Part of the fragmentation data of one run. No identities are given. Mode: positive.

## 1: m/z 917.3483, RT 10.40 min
611.881 ... 28; 612.885 ... 97; 613.891 ... 75; 614.897 ... 20; 914.415 ... 4; 917.347 ... 100

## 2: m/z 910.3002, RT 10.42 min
605.840 ... 14; 606.848 ... 18; 607.854 ... 15; 608.859 ... 13; 609.868 ... 10; 610.874 ... 8
611.880 ... 5; 612.886 ... 3; 613.897 ... 1; 910.306 ... 100

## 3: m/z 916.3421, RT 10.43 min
610.874 ... 12; 611.879 ... 70; 612.886 ... 66; 613.893 ... 37; 614.897 ... 5; 916.340 ... 100

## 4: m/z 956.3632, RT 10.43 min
59.062 ... 4; 611.890 ... 1; 674.521 ... 1; 956.363 ... 100

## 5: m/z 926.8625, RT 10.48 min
289.253 ... 5; 315.270 ... 6; 339.290 ... 7; 577.520 ... 42; 579.532 ... 6; 580.538 ... 10
581.542 ... 9; 599.505 ... 25; 601.520 ... 32; 603.536 ... 61; 605.549 ... 5; 625.519 ... 17
627.536 ... 100; 629.552 ... 54; 631.569 ... 9; 653.551 ... 42; 891.785 ... 11; 909.792 ... 81

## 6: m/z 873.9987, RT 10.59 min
573.489 ... 45; 574.492 ... 79; 575.498 ... 50; 575.534 ... 20; 576.502 ... 100; 577.523 ... 19
578.499 ... 12; 591.551 ... 9; 599.502 ... 10; 600.506 ... 46; 601.518 ... 13; 601.539 ... 22
602.516 ... 39; 602.537 ... 29; 603.525 ... 11; 786.611 ... 43; 856.714 ... 9; 856.751 ... 60

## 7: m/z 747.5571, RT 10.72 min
161.131 ... 1; 175.144 ... 1; 184.073 ... 5; 243.214 ... 1; 247.242 ... 1; 319.196 ... 16
369.350 ... 15; 379.213 ... 6; 469.337 ... 1; 606.553 ... 1; 632.549 ... 2; 687.697 ... 1
715.744 ... 1; 729.797 ... 2; 730.749 ... 4; 745.157 ... 1; 747.564 ... 100

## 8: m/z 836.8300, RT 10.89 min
537.524 ... 47; 551.501 ... 7; 563.540 ... 100; 565.555 ... 6; 577.519 ... 13; 591.570 ... 6
819.779 ... 16

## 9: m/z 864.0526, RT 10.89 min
562.530 ... 5; 563.538 ... 50; 564.543 ... 96; 565.554 ... 9; 566.557 ... 20; 577.518 ... 9
578.518 ... 20; 589.556 ... 43; 590.559 ... 100; 592.573 ... 5; 604.538 ... 8; 846.798 ... 35

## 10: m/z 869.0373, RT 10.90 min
579.534 ... 34; 580.538 ... 95; 581.541 ... 100

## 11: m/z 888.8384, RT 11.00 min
561.521 ... 2; 565.555 ... 6; 573.485 ... 2; 587.541 ... 8; 589.554 ... 28; 591.570 ... 41
593.588 ... 15; 601.521 ... 10; 603.535 ... 3; 615.573 ... 10; 617.583 ... 2; 871.814 ... 16
888.830 ... 100

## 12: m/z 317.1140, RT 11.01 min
128.964 ... 5; 197.009 ... 6; 256.965 ... 100; 257.255 ... 43; 282.241 ... 52

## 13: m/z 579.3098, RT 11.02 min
301.142 ... 100

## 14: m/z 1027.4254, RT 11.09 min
633.919 ... 8; 634.935 ... 100; 635.933 ... 9; 635.954 ... 4; 760.019 ... 21

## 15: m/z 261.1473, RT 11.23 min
57.070 ... 5; 81.068 ... 6; 98.978 ... 100; 99.973 ... 25; 141.003 ... 22; 159.000 ... 39
159.036 ... 8; 160.006 ... 47; 160.034 ... 55; 177.071 ... 8; 201.068 ... 35; 226.184 ... 19
242.975 ... 29

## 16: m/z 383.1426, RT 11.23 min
301.139 ... 100; 383.140 ... 12

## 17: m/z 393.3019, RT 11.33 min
71.087 ... 4; 113.132 ... 4; 149.022 ... 100; 150.026 ... 94; 151.028 ... 56; 167.034 ... 12
168.037 ... 16; 169.038 ... 10; 263.152 ... 5; 280.162 ... 10; 281.164 ... 14

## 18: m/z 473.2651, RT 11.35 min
59.063 ... 12; 88.112 ... 6; 226.993 ... 1; 295.197 ... 2; 301.144 ... 3; 357.148 ... 4
378.919 ... 2; 386.325 ... 1; 412.891 ... 2; 412.964 ... 1; 413.268 ... 25; 414.270 ... 3
415.004 ... 1; 415.293 ... 2; 456.335 ... 2; 473.267 ... 100

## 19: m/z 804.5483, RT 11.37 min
146.976 ... 1; 184.074 ... 2; 413.268 ... 12; 414.268 ... 12; 621.483 ... 5; 744.453 ... 2
744.504 ... 1; 744.617 ... 2; 745.482 ... 6; 745.512 ... 1; 745.563 ... 1; 769.805 ... 1
786.645 ... 1; 786.679 ... 1; 787.817 ... 5; 804.546 ... 100

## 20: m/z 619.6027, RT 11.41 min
559.953 ... 1; 619.602 ... 100

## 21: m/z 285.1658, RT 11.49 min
59.063 ... 3; 88.113 ... 4; 100.036 ... 3; 142.081 ... 4; 155.031 ... 18; 165.003 ... 2
173.038 ... 2; 181.018 ... 12; 200.972 ... 3; 201.130 ... 2; 225.057 ... 5; 226.997 ... 34
229.107 ... 5; 229.113 ... 2; 243.132 ... 4; 249.146 ... 3; 267.230 ... 3; 285.169 ... 100

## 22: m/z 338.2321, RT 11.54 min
59.062 ... 100; 60.065 ... 19; 60.082 ... 37; 88.111 ... 7; 149.024 ... 9; 195.020 ... 4
205.088 ... 6; 237.129 ... 6; 256.267 ... 5; 279.160 ... 5; 321.311 ... 7

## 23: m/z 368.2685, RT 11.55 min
88.113 ... 100; 89.115 ... 43; 90.119 ... 7; 323.314 ... 8; 368.268 ... 72

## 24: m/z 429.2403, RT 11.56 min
88.112 ... 3; 149.096 ... 5; 163.108 ... 6; 165.090 ... 25; 177.090 ... 5; 189.126 ... 3
191.103 ... 3; 201.132 ... 4; 219.135 ... 2; 233.148 ... 4; 308.971 ... 2; 346.998 ... 3
368.890 ... 3; 371.149 ... 3; 371.161 ... 6; 373.332 ... 4; 383.335 ... 3; 429.239 ... 100

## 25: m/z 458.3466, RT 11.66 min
59.062 ... 3; 88.113 ... 10; 121.067 ... 3; 133.086 ... 3; 165.091 ... 7; 291.232 ... 2
315.177 ... 20; 357.166 ... 2; 398.294 ... 8; 423.328 ... 3; 441.324 ... 53; 458.347 ... 100

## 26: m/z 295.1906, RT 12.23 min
123.081 ... 15; 149.022 ... 64; 161.097 ... 27; 162.098 ... 36; 165.054 ... 12; 175.114 ... 22
193.125 ... 13; 203.106 ... 22; 204.105 ... 27; 205.084 ... 19; 212.141 ... 23; 221.117 ... 100
222.122 ... 57; 226.994 ... 24; 239.132 ... 21; 277.214 ... 35; 278.185 ... 56; 279.158 ... 14

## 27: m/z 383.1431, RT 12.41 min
301.140 ... 100; 383.145 ... 11

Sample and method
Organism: Mus musculus
Sample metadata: material: tibialis anterior skeletal muscle; method: positive mode; genotype: mdx/mTR mutant; health: muscular dystrophy model
Study: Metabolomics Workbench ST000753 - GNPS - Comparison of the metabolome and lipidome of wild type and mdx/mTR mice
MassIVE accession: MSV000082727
